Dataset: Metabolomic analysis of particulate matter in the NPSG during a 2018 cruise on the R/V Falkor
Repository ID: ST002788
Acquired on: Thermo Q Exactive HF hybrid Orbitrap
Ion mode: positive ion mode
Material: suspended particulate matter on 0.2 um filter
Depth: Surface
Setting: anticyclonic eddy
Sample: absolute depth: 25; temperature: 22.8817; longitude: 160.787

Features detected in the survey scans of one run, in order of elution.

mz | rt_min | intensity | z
274.129 | 7.74 | 4.8e4 | -
76.076 | 7.74 | 4.4e4 | -
158.081 | 7.74 | 4.3e4 | -
288.862 | 7.74 | 4.2e4 | -
277.199 | 7.74 | 4.0e4 | -
205.122 | 7.74 | 3.9e4 | -
94.546 | 7.75 | 2.9e5 | -
146.081 | 7.75 | 2.5e5 | -
357.191 | 7.75 | 5.1e4 | -
295.190 | 7.75 | 5.1e4 | -
259.129 | 7.77 | 5.7e4 | -
200.128 | 7.77 | 5.1e4 | -
84.012 | 7.78 | 1.7e5 | -
152.074 | 7.78 | 1.2e5 | -
101.026 | 7.78 | 9.1e4 | -
83.015 | 7.80 | 1.4e5 | -
182.094 | 7.80 | 8.4e4 | -
299.185 | 7.80 | 5.0e4 | -
244.191 | 7.80 | 4.9e4 | -
117.103 | 7.81 | 5.0e4 | -
182.081 | 7.85 | 2.9e5 | -
102.022 | 7.85 | 1.2e5 | -
172.133 | 7.85 | 1.0e5 | -
237.112 | 7.85 | 6.1e4 | -
116.002 | 7.85 | 5.9e4 | -
143.030 | 7.85 | 5.2e4 | -
317.160 | 7.85 | 4.9e4 | -
404.228 | 7.85 | 4.5e4 | -
378.249 | 7.85 | 4.5e4 | -
134.081 | 7.86 | 1.7e5 | -
136.076 | 7.86 | 1.4e5 | -
165.051 | 7.86 | 9.8e4 | -
176.092 | 7.86 | 9.4e4 | -
279.159 | 7.86 | 5.3e4 | -
272.134 | 7.86 | 5.1e4 | -
432.259 | 7.86 | 4.7e4 | -
147.081 | 7.86 | 4.6e4 | -
84.056 | 7.86 | 4.5e4 | -
64.017 | 7.88 | 6.2e4 | -
71.050 | 7.88 | 5.6e4 | -
168.044 | 7.89 | 1.0e5 | -
142.054 | 7.89 | 1.0e5 | -
271.117 | 7.89 | 5.3e4 | -
161.133 | 7.89 | 4.7e4 | -
83.086 | 7.89 | 4.6e4 | -
344.207 | 7.89 | 4.5e4 | -
222.149 | 7.91 | 4.8e4 | -
390.249 | 7.91 | 4.7e4 | -
183.113 | 7.92 | 5.7e4 | -
186.160 | 7.92 | 4.3e4 | -
223.977 | 7.95 | 2.9e5 | -
126.041 | 7.95 | 1.1e5 | -
178.123 | 7.95 | 9.4e4 | -
152.082 | 7.95 | 5.6e4 | -
201.039 | 7.95 | 5.4e4 | -
102.128 | 7.97 | 6.3e4 | -
111.039 | 7.97 | 5.3e4 | -
87.056 | 7.97 | 5.2e4 | -
299.185 | 7.97 | 4.7e4 | -
284.295 | 7.97 | 4.6e4 | -
212.136 | 7.97 | 3.7e4 | -
292.014 | 7.98 | 2.2e5 | -
310.310 | 7.98 | 5.5e4 | -
422.239 | 7.98 | 5.0e4 | -
110.105 | 8.00 | 5.4e4 | -
143.107 | 8.00 | 5.3e4 | -
313.144 | 8.00 | 5.2e4 | -
107.050 | 8.00 | 4.5e4 | -
240.123 | 8.00 | 4.2e4 | -
251.985 | 8.01 | 7.8e4 | -
182.045 | 8.01 | 6.9e4 | -
168.052 | 8.01 | 6.1e4 | -
88.040 | 8.01 | 6.0e4 | -
214.975 | 8.01 | 5.7e4 | -
101.080 | 8.01 | 4.1e4 | -
157.170 | 8.03 | 1.3e5 | -
295.191 | 8.03 | 5.0e4 | -
229.155 | 8.03 | 4.6e4 | -
151.042 | 8.04 | 2.0e5 | -
200.994 | 8.04 | 1.2e5 | -
240.023 | 8.04 | 8.1e4 | -
227.212 | 8.04 | 5.4e4 | -
337.205 | 8.04 | 5.0e4 | -
247.166 | 8.06 | 5.6e4 | -
199.998 | 8.06 | 5.1e4 | -
198.997 | 8.09 | 1.9e5 | -
336.326 | 8.09 | 6.6e4 | -
145.061 | 8.09 | 5.6e4 | -
153.102 | 8.09 | 5.3e4 | -
160.018 | 8.09 | 4.8e4 | -
198.113 | 8.09 | 3.7e4 | -
241.004 | 8.10 | 6.4e4 | -
225.123 | 8.10 | 6.3e4 | -
167.143 | 8.10 | 5.6e4 | -
172.181 | 8.10 | 4.8e4 | -
241.954 | 8.13 | 8.0e4 | -
133.101 | 8.13 | 5.2e4 | -
93.041 | 8.13 | 4.7e4 | -
319.195 | 8.13 | 4.2e4 | -
136.022 | 8.13 | 4.2e4 | -
